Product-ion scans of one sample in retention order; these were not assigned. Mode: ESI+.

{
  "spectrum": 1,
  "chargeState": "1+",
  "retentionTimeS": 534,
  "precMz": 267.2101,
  "mz_array": [95.0856,135.0347,146.0668,147.0822,157.1390,171.1143,181.1015,183.1166,199.1115,202.1312,211.1497,241.1916,248.9244,267.2123],
  "intensity_array": [45,36,37,36,48,76,32,32,67,57,61,71,33,100]
}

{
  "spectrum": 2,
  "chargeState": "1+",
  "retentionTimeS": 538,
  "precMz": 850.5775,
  "mz_array": [174.1266,175.1315,347.2487,348.2527,377.2233,487.0796,504.3316,653.0479,669.3533,670.6997,678.4731,806.9904,850.5768],
  "intensity_array": [65,5,100,31,10,7,7,8,4,7,2,3,15]
}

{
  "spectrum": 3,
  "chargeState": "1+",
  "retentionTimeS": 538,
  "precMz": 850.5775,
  "mz_array": [89.0621,174.1282,175.1314,269.2445,286.9899,347.2491,348.2549,350.2576,451.2488,719.2355,792.4866],
  "intensity_array": [6,100,7,5,2,75,21,4,3,4,2]
}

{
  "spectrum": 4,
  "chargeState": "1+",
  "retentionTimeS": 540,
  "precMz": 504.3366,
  "mz_array": [99.0434,133.0834,136.0768,174.1272,175.1324,177.1106,281.7054,331.2215,371.2464,447.1537,460.3675,481.2081,504.3435],
  "intensity_array": [15,6,6,100,6,16,11,4,3,3,3,6,2]
}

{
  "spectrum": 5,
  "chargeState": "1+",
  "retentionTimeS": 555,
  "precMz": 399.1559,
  "mz_array": [73.0292,89.0586,103.0371,148.1226,201.0153,221.1412,283.2621,293.8677,337.2018,341.1012,341.2193,353.1409,355.2403,358.1701],
  "intensity_array": [51,54,76,20,45,27,100,26,23,41,62,23,20,41]
}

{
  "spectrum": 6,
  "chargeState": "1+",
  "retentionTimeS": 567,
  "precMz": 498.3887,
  "mz_array": [55.0547,57.0704,58.0665,59.0755,71.0858,89.0602,133.0866,137.0546,144.1032,236.1499,239.0620,328.0648,339.2878,342.9888],
  "intensity_array": [30,74,15,24,15,100,29,15,42,77,15,10,21,28]
}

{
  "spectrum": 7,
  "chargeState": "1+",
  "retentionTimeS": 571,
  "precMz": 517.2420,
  "mz_array": [57.0707,71.0866,89.0624,104.0784,113.0616,133.0875,177.1128,184.0730,265.1624,309.0427,383.1796,457.1074,503.2996,517.2435],
  "intensity_array": [13,13,20,8,10,41,10,9,14,16,16,8,26,100]
}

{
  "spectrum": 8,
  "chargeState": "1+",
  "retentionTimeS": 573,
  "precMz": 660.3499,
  "mz_array": [69.0728,177.1106,271.1139,311.2021,319.0230,339.1433,494.9644,606.4510,633.5154,642.3494,660.3505],
  "intensity_array": [2,2,2,1,1,1,2,1,1,1,100]
}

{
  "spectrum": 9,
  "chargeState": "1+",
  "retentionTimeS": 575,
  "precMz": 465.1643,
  "mz_array": [69.0622,124.0819,133.0856,133.0992,309.1888,325.2796,339.8392,385.2933,408.8276,427.2616,449.1476,465.1660],
  "intensity_array": [21,11,11,3,4,4,6,10,5,13,6,100]
}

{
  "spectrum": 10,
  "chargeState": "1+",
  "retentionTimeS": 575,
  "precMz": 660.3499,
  "mz_array": [89.0579,254.8952,271.1162,275.1202,299.1425,326.2134,470.2233,557.1687,642.8113,643.3951,655.9169,660.3495],
  "intensity_array": [2,2,1,1,1,2,1,1,1,1,1,100]
}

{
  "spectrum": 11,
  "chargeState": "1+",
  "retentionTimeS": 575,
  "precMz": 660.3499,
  "mz_array": [58.0639,84.0527,125.0002,173.0566,175.0619,250.1571,255.1188,271.1141,349.1546,367.1326,393.1804,423.2112,543.2374,643.3453],
  "intensity_array": [39,15,25,32,16,32,15,100,32,20,39,18,14,24]
}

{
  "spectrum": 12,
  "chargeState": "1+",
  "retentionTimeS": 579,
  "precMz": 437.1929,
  "mz_array": [56.9645,57.0704,70.0636,82.9781,207.0785],
  "intensity_array": [45,100,16,27,36]
}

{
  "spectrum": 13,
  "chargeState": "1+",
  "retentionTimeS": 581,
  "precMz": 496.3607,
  "mz_array": [57.0706,59.0496,89.0602,181.9768,229.1662,236.1504,248.8080,278.8170,304.1141,353.1414,355.2211,392.0945,409.2964,438.2419],
  "intensity_array": [12,40,100,12,11,14,12,13,22,19,13,12,33,33]
}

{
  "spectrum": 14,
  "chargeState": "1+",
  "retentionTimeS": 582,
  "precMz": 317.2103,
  "mz_array": [81.0700,121.1024,128.9157,136.1183,161.1356,191.1414,192.1431,197.1305,255.1719,255.2107,261.1497,271.2066,272.1563,317.2149],
  "intensity_array": [57,59,35,41,33,32,42,71,43,36,42,100,38,84]
}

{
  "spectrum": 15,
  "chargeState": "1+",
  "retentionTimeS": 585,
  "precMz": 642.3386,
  "mz_array": [89.0586,155.0437,174.1254,254.9949,295.1759,462.2855,506.1439,537.2631,615.3428,631.3557,642.3434],
  "intensity_array": [18,4,2,1,4,3,5,6,2,4,100]
}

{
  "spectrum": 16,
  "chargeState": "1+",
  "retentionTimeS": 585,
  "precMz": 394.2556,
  "mz_array": [70.0725,83.0844,91.0752,99.0425,101.0912,126.0271,136.0468,211.1382,295.2211,304.2611,350.2353,353.1436,381.2108,394.2554],
  "intensity_array": [11,19,7,13,11,13,8,7,10,30,7,10,6,100]
}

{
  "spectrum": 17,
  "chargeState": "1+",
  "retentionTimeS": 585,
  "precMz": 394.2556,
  "mz_array": [64.9763,69.0688,124.9902,157.1012,182.1088,209.1085,229.1442,291.0515,302.1835,320.1485,335.1264,358.7525,378.1624,379.3161],
  "intensity_array": [80,75,87,69,50,86,24,33,36,40,47,26,75,100]
}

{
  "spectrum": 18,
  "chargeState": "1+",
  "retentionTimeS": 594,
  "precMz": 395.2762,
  "mz_array": [69.0693,89.0598,119.0846,141.9709,242.1273,269.1117,323.2229,326.1455,355.8233,379.1872,379.2440,395.2775],
  "intensity_array": [7,5,8,2,2,3,3,5,1,5,5,100]
}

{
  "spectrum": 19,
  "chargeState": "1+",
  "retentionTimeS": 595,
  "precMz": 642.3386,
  "mz_array": [91.0747,118.1208,174.1258,177.1149,210.1508,212.1449,231.2056,272.2003,382.1928,425.7395,482.7900,527.1140,564.3618,642.3398],
  "intensity_array": [17,24,11,9,14,10,22,7,18,6,28,16,14,100]
}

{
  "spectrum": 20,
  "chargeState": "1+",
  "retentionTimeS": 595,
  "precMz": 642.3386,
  "mz_array": [87.0466,89.0594,100.1129,134.0875,191.0835,197.0783,220.9348,299.1981,307.1961,396.0822,409.9800,525.3370,639.3762,642.3397],
  "intensity_array": [8,26,12,12,6,16,7,5,16,20,14,17,6,100]
}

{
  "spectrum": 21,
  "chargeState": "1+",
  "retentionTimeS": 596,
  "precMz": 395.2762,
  "mz_array": [58.9601,119.0843,167.0503,174.1271,204.1811,302.2459,305.2665,307.8217,322.1167,355.1550,360.2356,363.1929,367.1846,395.2763],
  "intensity_array": [8,13,8,3,4,4,5,2,4,3,5,3,4,100]
}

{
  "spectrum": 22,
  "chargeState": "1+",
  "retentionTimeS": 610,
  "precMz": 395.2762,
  "mz_array": [143.0132,180.0727,211.1490,290.8029,301.1814,324.1025,349.1160,349.1631,380.0644,380.2997,382.1884,395.2760],
  "intensity_array": [9,13,11,3,12,5,6,39,9,7,3,100]
}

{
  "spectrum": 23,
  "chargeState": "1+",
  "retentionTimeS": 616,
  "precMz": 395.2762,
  "mz_array": [55.0564,89.0610,91.0543,119.0844,150.0495,175.1097,191.1797,228.9724,239.1501,314.8373,339.1912,353.1676,379.3119,395.2776],
  "intensity_array": [4,9,7,5,2,6,4,4,4,3,4,5,4,100]
}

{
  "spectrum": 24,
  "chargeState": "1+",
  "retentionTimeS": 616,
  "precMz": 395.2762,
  "mz_array": [56.9662,67.0531,117.0116,119.0850,149.9596,159.0468,165.9735,166.1583,196.9206,258.8505,309.1128,319.0998,321.2282],
  "intensity_array": [60,84,61,100,34,3,26,19,40,6,25,54,39]
}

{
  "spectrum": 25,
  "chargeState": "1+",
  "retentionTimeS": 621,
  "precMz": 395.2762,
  "mz_array": [59.0497,69.0718,114.1035,119.0863,154.0605,161.0303,227.1999,244.1447,285.2353,291.0184],
  "intensity_array": [50,100,46,28,22,10,18,3,28,15]
}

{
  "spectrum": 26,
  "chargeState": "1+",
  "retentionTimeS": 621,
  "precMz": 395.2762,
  "mz_array": [57.0292,91.0562,92.0597,134.0694,134.0976,164.9658,174.1134,174.1504,176.1243,187.1240,203.0752],
  "intensity_array": [52,41,82,46,46,49,43,4,52,100,61]
}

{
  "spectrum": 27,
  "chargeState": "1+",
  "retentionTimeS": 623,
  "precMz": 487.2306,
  "mz_array": [107.0080,129.8810,141.9297,142.9392,143.1450,156.0393,205.0575,221.0183,223.9779,229.1293,240.8001,241.8069,273.9531],
  "intensity_array": [40,13,13,100,4,2,7,10,6,3,32,7,11]
}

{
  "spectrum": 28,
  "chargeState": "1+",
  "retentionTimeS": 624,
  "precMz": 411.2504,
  "mz_array": [64.9781,84.9962,89.0562,89.0770,91.0544,119.0860,172.1137,229.0306,254.8896,282.8182,337.2029],
  "intensity_array": [33,29,21,7,30,100,16,10,7,9,12]
}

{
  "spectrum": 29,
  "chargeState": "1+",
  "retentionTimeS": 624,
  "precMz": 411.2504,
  "mz_array": [61.0300,68.0376,91.0543,115.0549,119.0860,119.1169,155.0273,193.1013,197.1350],
  "intensity_array": [6,36,15,36,100,3,34,7,12]
}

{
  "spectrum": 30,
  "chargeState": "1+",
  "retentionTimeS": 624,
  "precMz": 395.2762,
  "mz_array": [57.0711,71.0880,72.0891,95.0844,129.0672,161.0961,173.1008,253.1272,273.1841,325.1800,339.1768,341.1714,357.1703],
  "intensity_array": [98,100,41,46,20,72,22,18,18,16,59,60,46]
}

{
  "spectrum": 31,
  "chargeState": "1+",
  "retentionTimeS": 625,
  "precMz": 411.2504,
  "mz_array": [119.0852,133.0868,190.0716,213.1341,239.1652,372.1840,393.3150],
  "intensity_array": [100,4,8,6,6,3,13]
}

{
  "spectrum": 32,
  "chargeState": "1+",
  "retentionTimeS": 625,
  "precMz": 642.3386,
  "mz_array": [57.0704,73.0655,89.0595,111.1183,177.1140,187.0458,265.1624,298.3157,405.2440,459.2789,574.8410,595.1788,597.3610,642.3409],
  "intensity_array": [6,10,15,7,13,4,12,4,7,5,5,5,9,100]
}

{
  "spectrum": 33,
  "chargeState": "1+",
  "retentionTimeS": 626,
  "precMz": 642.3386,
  "mz_array": [73.0269,73.0641,85.0286,89.0610,99.1178,201.0379,253.1021,313.1195,371.1613,428.2191,485.2569,597.3568,624.3324,642.3387],
  "intensity_array": [11,21,21,16,21,19,18,13,5,21,11,3,4,100]
}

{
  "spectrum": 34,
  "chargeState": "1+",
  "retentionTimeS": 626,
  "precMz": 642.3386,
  "mz_array": [70.0675,71.0838,89.0598,113.0612,122.0801,146.9784,197.1297,243.1033,249.1593,253.0975,295.1110,521.0371,544.3019,563.2562],
  "intensity_array": [59,31,100,23,16,11,33,74,7,22,42,17,31,14]
}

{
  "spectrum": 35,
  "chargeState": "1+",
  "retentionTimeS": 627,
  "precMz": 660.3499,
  "mz_array": [57.0710,71.0875,73.0661,85.1013,89.0608,134.0986,141.0519,271.1147,329.1599,428.2169,506.2682,543.2318,616.3770,631.3464],
  "intensity_array": [25,34,37,60,84,17,100,83,21,21,24,25,25,31]
}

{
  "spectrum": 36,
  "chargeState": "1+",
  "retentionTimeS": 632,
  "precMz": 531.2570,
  "mz_array": [57.0709,60.0538,73.0297,80.0563,87.0437,91.0550,104.0407,107.0075,111.0450,133.0237,142.9378,225.0140,403.9767,431.0841],
  "intensity_array": [60,28,20,30,18,11,21,16,15,26,100,21,12,14]
}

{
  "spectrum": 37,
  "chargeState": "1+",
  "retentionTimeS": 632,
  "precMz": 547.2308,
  "mz_array": [57.0709,58.0429,59.0508,71.0857,73.0276,82.0636,89.0591,103.0398,104.1082,145.0921,186.1222,300.7432,331.2177,504.2376],
  "intensity_array": [100,73,12,14,36,46,24,13,35,16,48,31,38,16]
}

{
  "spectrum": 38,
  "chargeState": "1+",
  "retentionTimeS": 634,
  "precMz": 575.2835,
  "mz_array": [89.0596,103.0381,119.0700,121.1006,177.1132,208.1231,221.1383,239.2373,407.1361,455.3301,456.3370,495.3254,561.3109,575.2848],
  "intensity_array": [1,2,1,1,1,1,2,1,1,1,1,1,1,100]
}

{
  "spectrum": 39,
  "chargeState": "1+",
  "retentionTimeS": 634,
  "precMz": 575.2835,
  "mz_array": [80.0578,85.1021,87.0457,89.0606,97.1018,103.0407,142.9384,151.0338,195.0619,451.2999,455.3347,456.3391,495.3289,575.2838],
  "intensity_array": [3,2,3,3,3,2,5,3,3,3,24,11,14,100]
}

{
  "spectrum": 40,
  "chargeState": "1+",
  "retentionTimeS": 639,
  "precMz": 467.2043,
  "mz_array": [62.9816,71.0861,85.0997,89.0594,155.0094,176.1082,190.0408,198.9643,233.0598,235.0918,242.9537,311.0882,312.0723,355.0806],
  "intensity_array": [48,30,8,37,7,4,5,100,7,4,40,5,4,19]
}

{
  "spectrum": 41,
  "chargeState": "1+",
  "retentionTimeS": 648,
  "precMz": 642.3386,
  "mz_array": [85.1011,89.0585,99.1178,100.1114,133.0865,141.0525,177.1110,221.1397,257.2489,265.1624,301.2735,583.4335,627.4680,642.3395],
  "intensity_array": [7,15,6,5,14,4,6,9,8,5,8,7,18,100]
}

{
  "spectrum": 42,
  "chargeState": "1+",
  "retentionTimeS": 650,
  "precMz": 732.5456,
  "mz_array": [57.0705,74.0686,89.0590,113.1313,184.0735,221.1365,257.2477,265.1660,301.2753,397.2527,652.4092,693.3726,716.5245,732.5466],
  "intensity_array": [30,31,66,29,26,38,22,44,19,29,20,15,21,100]
}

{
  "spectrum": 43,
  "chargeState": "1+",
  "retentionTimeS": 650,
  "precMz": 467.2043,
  "mz_array": [89.0606,91.0765,122.1037,133.0854,134.0883,242.9509,311.0902,312.0940,355.0760,356.0838,369.0990,433.2078,449.2285,467.2072],
  "intensity_array": [19,8,9,5,5,6,34,6,8,9,5,5,13,100]
}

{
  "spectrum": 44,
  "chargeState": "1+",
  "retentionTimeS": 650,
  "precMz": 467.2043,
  "mz_array": [57.0704,62.9807,89.0590,131.0833,132.9875,198.9641,228.2043,242.9552,263.1154,309.0750,319.0991,323.1795,340.1642,349.1272],
  "intensity_array": [19,8,60,15,39,100,23,13,37,21,28,53,32,15]
}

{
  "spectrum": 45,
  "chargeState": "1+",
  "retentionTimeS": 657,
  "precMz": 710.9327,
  "mz_array": [103.0387,122.0898,702.4332,706.2845,709.2756,710.9365],
  "intensity_array": [1,1,1,1,1,100]
}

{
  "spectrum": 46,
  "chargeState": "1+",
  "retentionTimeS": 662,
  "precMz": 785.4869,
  "mz_array": [89.0577,184.0737,196.0373,287.1767,287.2126,413.2545,467.2002,505.7720,651.3456,668.3727,669.3577,684.2930,767.4860,785.4816],
  "intensity_array": [39,20,10,41,12,10,2,13,3,9,10,10,4,100]
}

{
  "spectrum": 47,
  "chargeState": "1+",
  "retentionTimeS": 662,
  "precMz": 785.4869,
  "mz_array": [58.0656,79.0529,133.0833,171.1113,215.0348,257.1194,287.1630,297.1508,327.1522,343.1804,345.1472,471.2402,538.2637,603.4164],
  "intensity_array": [60,66,51,50,100,65,52,46,78,44,58,48,60,73]
}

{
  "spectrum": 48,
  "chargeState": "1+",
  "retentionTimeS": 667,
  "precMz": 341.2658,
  "mz_array": [72.0823,83.0612,86.0959,143.0863,153.0514,198.8859,239.1156],
  "intensity_array": [33,87,53,100,3,28,8]
}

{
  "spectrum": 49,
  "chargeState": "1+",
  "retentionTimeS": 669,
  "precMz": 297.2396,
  "mz_array": [58.0658,86.0590,102.0927,109.1022,121.1029,155.0855,160.0849,197.1500,211.1516,238.1222,238.1725,258.8964,263.1800,297.2416],
  "intensity_array": [43,34,38,28,19,27,23,48,53,21,27,38,49,100]
}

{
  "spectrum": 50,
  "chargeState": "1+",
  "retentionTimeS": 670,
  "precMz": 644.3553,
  "mz_array": [89.0616,133.0853,271.1145,460.2787,503.9998,555.2992,626.3505,644.3550],
  "intensity_array": [4,11,6,6,1,3,2,100]
}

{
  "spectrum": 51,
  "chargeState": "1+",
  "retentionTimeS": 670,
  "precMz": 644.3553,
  "mz_array": [71.0497,89.0597,141.0535,225.1064,240.0766,253.1068,271.1155,272.1187,362.0045,375.1876,587.6891,601.3158,627.3430,644.3568],
  "intensity_array": [5,16,6,5,6,7,100,11,5,7,6,5,9,22]
}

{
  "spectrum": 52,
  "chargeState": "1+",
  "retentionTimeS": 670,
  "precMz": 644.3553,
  "mz_array": [57.0692,58.0640,88.0397,89.0586,96.9254,101.0705,108.0481,271.1145,272.1163,272.1647,273.1187,273.7911,309.1580,598.3041],
  "intensity_array": [14,6,22,6,6,30,9,100,5,4,4,2,3,5]
}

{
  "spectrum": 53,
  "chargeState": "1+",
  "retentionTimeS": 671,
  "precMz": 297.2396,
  "mz_array": [57.0678,72.0795,95.0829,102.0884,109.1012,113.0639,155.0874,171.9674,173.1293,239.1829,239.8779,253.1953,254.1974,255.2898],
  "intensity_array": [37,41,91,32,81,22,30,35,100,23,34,38,49,33]
}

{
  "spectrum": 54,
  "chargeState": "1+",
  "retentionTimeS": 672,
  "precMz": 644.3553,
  "mz_array": [87.0442,89.0600,135.0401,136.0444,141.0525,271.1154,272.1193,626.3450,627.3473,644.3549],
  "intensity_array": [2,7,8,3,3,100,12,7,4,31]
}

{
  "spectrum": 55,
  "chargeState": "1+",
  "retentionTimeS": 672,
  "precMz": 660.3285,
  "mz_array": [89.0607,91.0741,121.0694,177.1112,184.0729,285.7876,412.2525,533.0419,551.8414,592.8486,611.0315,616.5763,619.1143,660.3292],
  "intensity_array": [4,8,11,5,9,4,4,7,12,7,6,7,4,100]
}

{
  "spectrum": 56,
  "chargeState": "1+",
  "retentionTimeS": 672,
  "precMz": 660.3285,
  "mz_array": [57.0680,58.0647,62.9813,70.0663,128.0510,184.1529,257.2216,262.1417,377.0929,418.2374,542.4046,557.0833,583.3047],
  "intensity_array": [100,40,48,67,59,57,42,50,5,69,15,53,13]
}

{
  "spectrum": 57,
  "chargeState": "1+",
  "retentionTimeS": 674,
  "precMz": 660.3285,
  "mz_array": [99.0790,133.0908,197.1540,226.1770,285.2835,340.9122,483.3191,524.9978,531.8294,583.2926,630.0372,637.3676,651.3434,660.3252],
  "intensity_array": [7,4,5,7,3,3,6,3,4,8,4,3,10,100]
}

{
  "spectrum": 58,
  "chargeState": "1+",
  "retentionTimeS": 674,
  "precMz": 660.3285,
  "mz_array": [85.1024,89.0589,134.0879,163.0949,177.1610,215.9271,276.1649,301.1233,339.1951,400.1509,468.2585,529.3314,631.3513,660.3384],
  "intensity_array": [86,71,67,31,57,32,44,100,71,29,46,55,91,43]
}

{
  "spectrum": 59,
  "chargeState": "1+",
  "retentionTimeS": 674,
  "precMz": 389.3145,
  "mz_array": [56.9658,130.0789,141.0693,179.0862,184.1059,184.1337],
  "intensity_array": [100,46,17,37,26,4]
}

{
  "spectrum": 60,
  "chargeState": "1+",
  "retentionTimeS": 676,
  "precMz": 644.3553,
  "mz_array": [89.0600,133.0830,221.0742,237.1083,257.2473,282.1788,295.3164,301.2713,325.2335,341.1744,540.2448,583.2753,641.3490,644.3557],
  "intensity_array": [8,7,7,8,30,8,12,5,6,7,8,12,5,100]
}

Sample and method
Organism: Tolypocladium inflatum
Acquired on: 6545 Q-TOF LC/MS
Preparation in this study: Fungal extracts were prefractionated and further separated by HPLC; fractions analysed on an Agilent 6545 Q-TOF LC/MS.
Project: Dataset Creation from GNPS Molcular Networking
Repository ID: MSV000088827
